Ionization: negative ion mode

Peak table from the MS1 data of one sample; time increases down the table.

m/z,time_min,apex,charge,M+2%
599.264,7.32,6.1e0,-,-
243.187,7.32,4.1e0,-,-
162.986,7.33,1.7e1,-,-
144.924,7.34,2.5e1,-,-
146.941,7.36,2.3e1,-,-
172.858,7.36,6.1e0,-,-
118.929,7.36,6.1e0,-,-
206.974,7.37,2.9e1,-,-
173.869,7.37,1.5e1,-,-
190.871,7.37,6.1e0,-,-
391.102,7.37,3.0e0,-,-
125.932,7.38,1.5e1,-,-
477.104,7.38,6.1e0,-,-
100.934,7.39,2.8e1,-,-
178.984,7.40,1.3e1,-,-
476.099,7.41,1.7e1,-,-
458.157,7.41,1.4e1,-,-
112.983,7.41,5.1e0,-,-
173.873,7.42,1.9e1,-,-
183.017,7.42,1.3e1,-,-
225.903,7.42,6.1e0,-,-
114.930,7.43,8.1e0,-,-
190.928,7.45,1.4e1,-,-
575.345,7.45,6.1e0,-,-
134.991,7.46,1.9e1,-,-
352.857,7.47,1.1e1,-,-
129.935,7.47,6.1e0,-,-
127.942,7.48,4.1e0,-,-
378.779,7.49,3.0e0,-,-
476.091,7.50,8.3e0,-,-
125.931,7.51,1.5e1,-,-
178.980,7.52,1.3e1,-,-
281.001,7.52,3.0e0,-,-
112.988,7.53,1.0e1,-,-
102.951,7.53,3.3e1,-,-
577.085,7.53,1.7e1,-,-
127.879,7.53,4.1e0,-,-
117.929,7.55,2.3e1,-,-
154.940,7.55,7.1e0,-,-
469.782,7.56,9.1e0,-,-
114.937,7.57,1.3e1,-,-
218.869,7.57,1.1e1,-,-
334.791,7.57,5.1e0,-,-
206.975,7.58,2.8e1,-,-
174.876,7.58,1.8e1,-,-
145.933,7.58,1.7e1,-,-
118.993,7.58,8.1e0,-,-
103.924,7.59,1.9e1,-,-
190.927,7.59,1.2e1,-,-
206.970,7.59,2.5e1,-,-
126.934,7.59,6.1e0,-,-
122.900,7.59,4.1e0,-,-
143.108,7.60,1.7e1,-,-
183.009,7.61,9.1e0,-,-
235.930,7.63,8.1e0,-,-
555.260,7.64,8.1e0,-,-
110.943,7.64,5.1e0,-,-
102.950,7.64,3.7e1,-,-
173.876,7.64,2.0e1,-,-
576.077,7.65,1.6e1,-,-
262.855,7.65,1.5e1,-,-
173.927,7.65,4.1e0,-,-
100.933,7.66,3.0e1,-,-
263.851,7.68,4.2e0,-,-
144.920,7.69,2.3e1,-,-
143.109,7.69,1.1e1,-,-
145.931,7.70,2.1e1,-,-
180.907,7.70,5.1e0,-,-
190.923,7.71,8.8e0,-,-
146.941,7.75,2.3e1,-,-
134.990,7.75,1.5e1,-,-
165.902,7.75,5.4e0,-,-
262.860,7.75,1.7e1,-,-
112.985,7.75,9.1e0,-,-
125.871,7.75,6.1e0,-,-
126.931,7.75,6.0e0,-,-
173.873,7.76,1.9e1,-,-
217.862,7.76,1.5e1,-,-
187.980,7.76,6.5e0,-,-
218.877,7.77,6.1e0,-,-
128.932,7.78,5.1e0,-,-
517.101,7.79,1.1e1,-,-
174.873,7.80,1.4e1,-,-
190.930,7.80,1.1e1,-,-
557.292,7.80,7.1e0,-,-
127.935,7.80,7.1e0,-,-
144.925,7.81,2.0e1,-,-
162.979,7.81,1.4e1,-,-
206.910,7.81,6.1e0,-,-
206.973,7.81,3.0e1,-,-
117.931,7.85,2.5e1,-,-
174.878,7.85,1.3e1,-,-
112.985,7.86,7.1e0,-,-
104.929,7.86,5.2e0,-,-
114.935,7.86,1.3e1,-,-
145.932,7.87,2.1e1,-,-
634.022,7.87,1.8e1,-,-
187.853,7.88,1.2e1,-,-
562.091,7.89,5.5e1,-,-
125.873,7.89,8.1e0,-,-
263.861,7.89,6.1e0,-,-
135.903,7.91,7.1e0,-,-
677.120,7.91,6.1e0,-,-
183.013,7.91,1.3e1,-,-
217.864,7.92,1.1e1,-,-
225.897,7.92,7.1e0,-,-
125.931,7.93,2.0e1,-,-
135.910,7.93,6.1e0,-,-
115.921,7.94,4.6e1,-,-
173.871,7.94,2.2e1,-,-
125.927,7.94,1.7e1,-,-
287.785,7.94,5.1e0,-,-
134.897,7.95,1.1e1,-,-
146.938,7.96,2.3e1,-,-
190.928,7.96,1.6e1,-,-
206.972,7.97,2.9e1,-,-
118.996,7.97,1.3e1,-,-
162.987,7.97,1.5e1,-,-
118.927,7.97,8.8e0,-,-
103.921,7.99,1.9e1,-,-
217.859,7.99,1.1e1,-,-
533.139,8.00,2.8e1,-,-
535.091,8.00,1.3e1,-,-
146.944,8.01,1.7e1,-,-
505.152,8.01,1.5e1,-,-
534.108,8.02,4.8e1,-,-
476.100,8.02,2.0e1,-,-
593.012,8.02,1.3e1,-,-
519.108,8.02,1.1e1,-,-
235.928,8.02,8.1e0,-,-
517.097,8.02,3.2e1,-,-
433.105,8.02,9.8e0,-,-
172.870,8.02,8.1e0,-,-
518.100,8.04,2.0e1,-,-
677.127,8.04,1.0e1,-,-
564.106,8.05,3.7e1,-,-
173.871,8.05,1.6e1,-,-
474.101,8.05,7.1e0,-,-
262.856,8.06,1.2e1,-,-
183.010,8.07,1.0e1,-,-
472.114,8.08,8.1e0,-,-
589.022,8.08,6.1e0,-,-
103.925,8.09,1.5e1,-,-
100.934,8.10,3.6e1,-,-
144.924,8.10,2.5e1,-,-
534.100,8.13,3.7e1,-,-
206.970,8.13,2.6e1,-,-
509.228,8.13,1.1e1,-,-
112.984,8.13,9.1e0,-,-
129.930,8.13,4.1e0,-,-
206.973,8.13,3.4e1,-,-
593.040,8.13,6.1e0,-,-
145.929,8.14,2.1e1,-,-
101.936,8.15,1.1e1,-,-
110.949,8.15,6.5e0,-,-
117.928,8.16,2.8e1,-,-
100.936,8.17,3.5e1,-,-
564.097,8.18,1.8e1,-,-
557.297,8.18,9.1e0,-,-
190.869,8.19,6.1e0,-,-
158.893,8.19,4.1e0,-,-
114.935,8.20,1.6e1,-,-
190.923,8.21,9.9e0,-,-
112.986,8.21,9.1e0,-,-
134.900,8.22,8.1e0,-,-
511.262,8.23,1.0e1,-,-
113.933,8.24,3.0e0,-,-
117.927,8.26,2.9e1,-,-
562.086,8.27,4.7e1,-,-
162.986,8.27,1.7e1,-,-
564.108,8.27,1.6e1,-,-
469.772,8.27,8.1e0,-,-
183.015,8.28,1.8e1,-,-
190.928,8.30,1.2e1,-,-
352.854,8.30,1.0e1,-,-
192.924,8.30,3.0e0,-,-
134.988,8.32,1.6e1,-,-
511.245,8.32,1.4e1,-,-
263.848,8.32,5.2e0,-,-
125.932,8.33,1.9e1,-,-
145.936,8.34,1.8e1,-,-
270.796,8.34,4.1e0,-,-
171.935,8.35,5.1e0,-,-
135.901,8.35,1.0e1,-,-
576.130,8.36,3.0e0,-,-
118.932,8.37,1.3e1,-,-
112.982,8.37,9.4e0,-,-
143.986,8.37,5.3e0,-,-
126.939,8.38,9.1e0,-,-
355.027,8.40,1.7e1,-,-
178.975,8.40,1.3e1,-,-
206.976,8.41,3.0e1,-,-
144.924,8.41,3.0e1,-,-
127.874,8.41,5.1e0,-,-
162.981,8.42,1.9e1,-,-
101.938,8.42,1.2e1,-,-
146.939,8.43,2.3e1,-,-
125.928,8.43,2.1e1,-,-
145.930,8.43,2.1e1,-,-
511.246,8.43,1.2e1,-,-
